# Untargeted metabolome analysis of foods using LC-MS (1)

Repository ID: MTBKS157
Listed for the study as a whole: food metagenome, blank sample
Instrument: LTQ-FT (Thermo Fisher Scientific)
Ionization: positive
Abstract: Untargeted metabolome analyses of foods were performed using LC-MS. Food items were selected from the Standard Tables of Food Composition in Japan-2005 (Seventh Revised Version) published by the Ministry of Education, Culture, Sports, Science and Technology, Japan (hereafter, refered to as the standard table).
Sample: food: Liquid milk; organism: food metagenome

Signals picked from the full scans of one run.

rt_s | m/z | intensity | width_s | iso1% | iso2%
3258 | 378.252 | 4.8e3 | 24 | - | -
3262 | 614.734 | 1.1e4 | 20 | - | -
3262 | 673.214 | 7.0e3 | 25 | - | -
3264 | 562.070 | 1.1e4 | 151 | - | -
3264 | 1122.344 | 8.3e3 | 31 | - | -
3269 | 563.830 | 7.5e3 | 27 | - | -
3269 | 287.222 | 6.5e3 | 207 | - | -
3272 | 986.036 | 9.0e3 | 29 | - | -
3272 | 1122.391 | 7.9e3 | 31 | - | -
3272 | 483.717 | 6.5e3 | 61 | - | -
3277 | 976.878 | 2.5e4 | 20 | - | -
3277 | 976.205 | 2.4e4 | 23 | - | -
3277 | 728.656 | 2.3e4 | 20 | - | -
3277 | 519.209 | 1.1e4 | 73 | - | -
3283 | 562.949 | 1.2e4 | 37 | - | -
3283 | 846.056 | 7.0e3 | 38 | - | -
3283 | 357.245 | 4.9e3 | 35 | - | -
3289 | 371.225 | 5.4e3 | 37 | - | -
3292 | 1036.669 | 7.1e3 | 33 | - | -
3292 | 518.462 | 6.2e3 | 33 | - | -
3297 | 440.265 | 3.7e3 | 32 | - | -
3299 | 675.753 | 6.6e3 | 24 | - | -
3302 | 959.672 | 1.2e4 | 14 | - | -
3304 | 360.149 | 4.1e3 | 20 | - | -
3313 | 615.788 | 4.8e3 | 20 | - | -
3321 | 839.157 | 5.9e3 | 21 | - | -
3321 | 207.159 | 5.6e3 | 78 | - | -
3324 | 613.819 | 1.4e4 | 25 | - | -
3326 | 1120.599 | 1.0e4 | 66 | - | -
3326 | 199.988 | 9.7e3 | 9 | - | -
3326 | 516.972 | 8.9e3 | 175 | - | -
3326 | 959.691 | 8.8e3 | 17 | - | -
3328 | 959.669 | 7.6e3 | 46 | - | -
3328 | 610.564 | 7.1e3 | 215 | - | -
3330 | 675.748 | 7.2e3 | 241 | - | -
3330 | 360.240 | 3.4e3 | 19 | - | -
3332 | 748.642 | 8.1e3 | 68 | - | -
3334 | 1124.111 | 1.0e4 | 31 | - | -
3336 | 381.079 | 4.7e3 | 31 | - | -
3338 | 311.222 | 3.2e3 | 22 | - | -
3346 | 517.715 | 1.1e4 | 64 | - | -
3346 | 614.737 | 9.8e3 | 94 | - | -
3348 | 839.169 | 5.3e3 | 25 | - | -
3350 | 410.229 | 1.0e4 | 13 | - | -
3350 | 320.206 | 3.5e3 | 21 | - | -
3353 | 1381.029 | 7.4e3 | 31 | - | -
3353 | 360.236 | 4.4e3 | 41 | - | -
3355 | 967.403 | 1.1e4 | 21 | - | -
3355 | 396.261 | 4.2e3 | 39 | - | -
3355 | 201.130 | 4.2e3 | 29 | - | -
3357 | 1124.131 | 7.9e3 | 17 | - | -
3359 | 376.233 | 4.4e3 | 74 | - | -
3363 | 673.215 | 6.1e3 | 39 | - | -
3367 | 518.835 | 4.4e3 | 27 | - | -
3367 | 404.249 | 3.4e3 | 10 | - | -
3369 | 1127.642 | 8.4e3 | 12 | - | -
3371 | 332.206 | 3.2e3 | 12 | - | -
3373 | 224.185 | 4.8e3 | 50 | - | -
3373 | 359.261 | 3.1e3 | 40 | - | -
3375 | 1120.610 | 9.1e3 | 41 | - | -
3380 | 1124.109 | 8.7e3 | 61 | - | -
3380 | 845.575 | 7.4e3 | 11 | - | -
3380 | 290.196 | 7.3e3 | 40 | - | -
3380 | 199.987 | 6.0e3 | 24 | - | -
3380 | 343.123 | 4.6e3 | 38 | - | -
3382 | 364.269 | 3.7e3 | 36 | - | -
3384 | 519.210 | 9.1e3 | 274 | - | -
3384 | 379.083 | 6.0e3 | 17 | - | -
3384 | 410.237 | 3.8e3 | 19 | - | -
3386 | 967.411 | 1.0e4 | 47 | - | -
3386 | 962.237 | 1.0e4 | 106 | - | -
3390 | 517.715 | 1.0e4 | 143 | - | -
3394 | 320.207 | 4.6e3 | 48 | - | -
3394 | 396.258 | 3.6e3 | 35 | - | -
3397 | 964.830 | 1.2e4 | 13 | - | -
3397 | 371.225 | 5.6e3 | 39 | - | -
3399 | 560.324 | 6.1e3 | 21 | - | -
3399 | 481.131 | 4.6e3 | 22 | - | -
3401 | 959.675 | 7.7e3 | 81 | - | -
3403 | 962.246 | 9.1e3 | 17 | - | -
3403 | 846.058 | 6.0e3 | 26 | - | -
3405 | 612.644 | 8.6e3 | 57 | - | -
3405 | 483.720 | 4.3e3 | 15 | - | -
3405 | 373.243 | 3.4e3 | 28 | - | -
3407 | 479.851 | 4.9e3 | 22 | - | -
3409 | 747.086 | 7.0e3 | 30 | - | -
3412 | 845.452 | 1.0e4 | 35 | - | -
3414 | 910.733 | 6.1e3 | 19 | - | -
3414 | 410.238 | 4.5e3 | 25 | - | -
3416 | 207.159 | 4.8e3 | 148 | - | -
3418 | 748.641 | 7.2e3 | 29 | - | -
3418 | 381.079 | 5.2e3 | 84 | - | -
3418 | 615.788 | 4.6e3 | 51 | - | -
3418 | 454.249 | 3.6e3 | 14 | - | -
3421 | 843.094 | 1.2e4 | 155 | - | -
3425 | 1120.599 | 6.9e3 | 48 | - | -
3425 | 1127.635 | 6.2e3 | 19 | - | -
3425 | 707.212 | 4.2e3 | 47 | - | -
3428 | 560.320 | 6.6e3 | 56 | - | -
3428 | 387.217 | 3.0e3 | 27 | - | -
